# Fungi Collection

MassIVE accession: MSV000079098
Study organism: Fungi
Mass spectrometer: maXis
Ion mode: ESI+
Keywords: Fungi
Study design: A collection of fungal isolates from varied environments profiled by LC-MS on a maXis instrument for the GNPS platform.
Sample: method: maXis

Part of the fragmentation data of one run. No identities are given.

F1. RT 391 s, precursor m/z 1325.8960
674.445:1.000, 675.438:0.292, 676.383:0.075, 676.465:0.087, 677.446:0.034,
678.479:0.033

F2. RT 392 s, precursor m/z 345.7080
100.113:0.086, 126.054:0.081, 138.030:0.079, 210.154:0.066, 230.115:0.055,
248.140:0.062, 255.096:0.077, 259.146:0.089, 268.154:0.047, 270.952:0.067,
273.107:0.104, 282.174:0.045, 283.703:0.047, 285.733:0.060, 287.120:0.076,
323.146:0.043, 333.111:0.047, 345.703:1.000

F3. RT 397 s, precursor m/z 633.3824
222.099:0.089, 249.122:0.063, 263.139:0.060, 321.167:0.134, 335.150:0.062,
335.196:0.126, 421.243:0.082, 448.202:0.169, 448.246:0.261, 462.211:0.054,
463.251:0.105, 519.503:0.074, 521.299:0.056, 561.274:0.113, 561.326:0.143,
562.300:0.085, 631.343:0.055, 633.382:1.000

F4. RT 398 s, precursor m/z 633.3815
222.109:0.076, 249.118:0.042, 321.176:0.053, 335.188:0.104, 349.176:0.077,
402.246:0.042, 434.226:0.042, 435.224:0.045, 448.241:0.198, 449.237:0.073,
462.254:0.043, 464.239:0.050, 520.280:0.058, 534.306:0.060, 561.328:0.132,
562.363:0.065, 605.391:0.047, 633.376:1.000

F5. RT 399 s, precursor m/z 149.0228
53.920:0.065, 105.946:0.091, 107.067:0.080, 120.083:0.186, 133.961:0.069,
134.095:0.417, 135.103:1.000, 136.111:0.163, 149.026:0.155

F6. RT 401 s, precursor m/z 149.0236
90.012:0.045, 105.953:0.074, 106.011:0.035, 107.074:0.073, 116.004:0.041,
120.082:0.086, 121.030:0.046, 121.076:0.055, 123.971:0.049, 133.961:0.071,
134.095:0.203, 135.105:1.000, 136.107:0.062, 146.994:0.031, 149.025:0.184

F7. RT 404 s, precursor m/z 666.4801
100.111:0.062, 146.117:0.097, 227.187:0.064, 228.156:0.144, 313.246:0.203,
314.256:0.127, 328.230:0.094, 341.241:0.424, 342.252:0.162, 412.323:0.142,
426.329:0.102, 440.303:0.088, 454.328:0.124, 455.316:0.143, 539.414:0.093,
541.438:0.085, 567.407:0.094, 666.477:1.000

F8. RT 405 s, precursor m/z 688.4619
349.213:0.010, 390.232:0.025, 391.245:0.010, 443.306:0.008, 462.292:0.024,
463.287:0.010, 489.306:0.140, 490.307:0.034, 491.269:0.009, 505.289:0.011,
533.362:0.009, 561.351:0.068, 562.356:0.013, 616.416:0.027, 617.410:0.009,
660.471:0.020, 661.445:0.018, 688.463:1.000

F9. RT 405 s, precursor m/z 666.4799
100.113:0.161, 146.118:0.048, 186.159:0.049, 227.178:0.076, 228.159:0.130,
267.223:0.043, 267.248:0.046, 313.249:0.313, 314.244:0.059, 314.256:0.051,
340.251:0.047, 341.245:0.368, 342.235:0.072, 426.335:0.061, 454.325:0.195,
455.331:0.054, 567.424:0.104, 666.480:1.000

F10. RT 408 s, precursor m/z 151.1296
107.955:0.021, 118.062:0.053, 118.973:0.031, 120.082:0.095, 121.087:0.039,
134.097:0.379, 135.002:0.024, 135.105:1.000, 136.106:0.099, 137.107:0.035,
138.015:0.027, 148.108:0.031, 151.130:0.149

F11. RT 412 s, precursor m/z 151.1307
106.069:0.031, 119.075:0.038, 120.082:0.065, 134.093:0.290, 135.104:1.000,
136.107:0.163, 151.132:0.268

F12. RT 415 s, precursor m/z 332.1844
98.059:0.079, 154.055:0.040, 154.124:0.038, 172.060:0.042, 190.072:0.070,
208.109:0.051, 228.090:0.081, 246.098:0.053, 255.101:0.091, 257.118:0.040,
273.111:0.042, 305.128:0.039, 307.165:0.104, 315.121:0.062, 324.143:0.038,
325.175:0.118, 326.195:0.121, 332.183:1.000
